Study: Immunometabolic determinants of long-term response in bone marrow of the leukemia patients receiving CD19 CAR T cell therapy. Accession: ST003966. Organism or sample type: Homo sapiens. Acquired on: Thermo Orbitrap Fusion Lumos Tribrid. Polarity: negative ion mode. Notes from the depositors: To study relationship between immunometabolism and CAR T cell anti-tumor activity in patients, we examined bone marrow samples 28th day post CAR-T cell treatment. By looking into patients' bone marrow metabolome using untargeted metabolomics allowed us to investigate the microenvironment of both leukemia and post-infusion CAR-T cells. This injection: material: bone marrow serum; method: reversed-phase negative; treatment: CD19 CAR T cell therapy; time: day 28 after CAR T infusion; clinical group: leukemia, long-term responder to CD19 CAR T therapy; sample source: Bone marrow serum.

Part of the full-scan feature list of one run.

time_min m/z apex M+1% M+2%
2.07 352.013 3.2e5 - -
2.07 283.029 3.2e5 - -
2.07 275.010 2.7e5 - -
2.07 334.008 2.7e5 14 17
2.07 360.099 2.3e5 - -
2.07 406.105 2.2e5 15 -
2.07 123.946 1.9e5 - -
2.08 216.034 7.5e5 9 4
2.08 357.969 3.5e5 15 11
2.08 369.939 1.9e5 - -
2.11 135.902 2.4e5 - -
2.11 190.889 1.7e5 - -
2.12 144.924 1.9e5 - -
2.13 255.822 7.6e5 - -
2.13 257.819 7.3e5 - -
2.13 259.816 2.6e5 9 -
2.14 209.834 3.4e5 - -
2.17 201.802 1.5e5 - -
2.18 195.811 1.2e6 - -
2.18 205.840 1.0e6 - -
2.18 207.837 1.0e6 - -
2.18 219.846 5.3e5 - -
2.18 217.866 4.5e5 - -
2.18 221.843 3.4e5 - -
2.18 265.851 2.2e5 - -
2.18 267.848 1.5e5 - -
2.20 215.869 7.1e5 - -
2.25 267.073 2.1e5 - -
2.25 160.913 1.7e5 - -
2.26 227.905 2.6e5 - -
2.26 190.905 2.4e5 - -
2.26 247.963 1.8e5 - -
2.26 229.902 1.7e5 - -
2.27 210.973 2.2e5 - -
2.28 188.908 6.1e5 - -
2.31 207.931 7.7e5 - -
2.31 132.918 1.5e5 - -
2.35 225.897 5.6e5 - -
2.39 224.861 1.5e5 - -
2.43 352.854 1.9e5 - -
2.45 229.874 2.2e5 - -
2.50 170.871 1.5e5 - -
2.60 210.973 7.1e5 - -
2.60 171.028 5.3e5 6 -
2.60 284.973 2.6e5 9 10
2.60 247.963 2.4e5 - -
2.61 103.040 3.0e5 - -
2.61 227.905 2.3e5 - -
2.61 185.963 1.8e5 - -
2.61 232.998 1.8e5 - -
2.94 239.903 4.5e5 - -
2.99 383.852 1.9e5 - -
3.08 285.909 1.6e5 - -
3.38 315.864 4.2e5 - -
3.43 121.044 2.9e5 - -
3.52 121.044 2.9e5 - -
3.58 416.179 1.8e5 21 -
3.73 334.912 2.6e5 - -
3.75 178.978 4.6e5 - -
3.75 266.924 1.9e5 - -
3.84 365.136 2.1e5 18 -
3.86 328.895 2.2e5 - -
3.86 248.919 7.1e5 - -
3.87 196.957 1.8e5 - -
3.88 202.913 4.8e5 - -
3.88 278.874 3.5e5 - -
3.88 352.875 2.1e5 - -
3.94 344.867 1.5e5 23 -
3.99 170.833 1.8e5 - -
4.00 268.978 2.4e5 - -
4.04 183.028 1.7e5 - -
4.07 121.044 2.9e5 - -
4.13 117.056 4.3e5 6 -
4.14 233.063 4.6e5 - -
4.14 232.059 3.9e5 - -
4.14 273.008 3.4e5 10 -
4.14 291.018 3.4e5 14 -
4.14 367.993 2.8e5 - -
4.15 317.017 3.1e5 - -
4.15 311.006 3.1e5 - -
4.15 316.015 2.5e5 - -
4.15 446.124 2.0e5 - -
4.15 428.068 1.6e5 - -
4.16 165.075 1.2e6 9 -
4.16 164.072 9.7e5 - -
4.16 438.087 9.1e5 - -
4.16 439.090 6.5e5 18 8
4.16 429.072 4.6e5 - -
4.16 293.014 4.5e5 12 8
4.16 292.011 3.9e5 - -
4.16 437.084 3.8e5 - -
4.16 290.015 2.9e5 - -
4.16 295.033 2.9e5 12 -
4.16 272.004 2.8e5 - -
4.16 387.001 2.7e5 19 -
4.16 475.077 2.4e5 - -
4.16 506.075 2.2e5 - -
4.16 308.985 1.7e5 - -
4.16 476.080 1.7e5 19 -
4.16 558.164 1.7e5 52 17
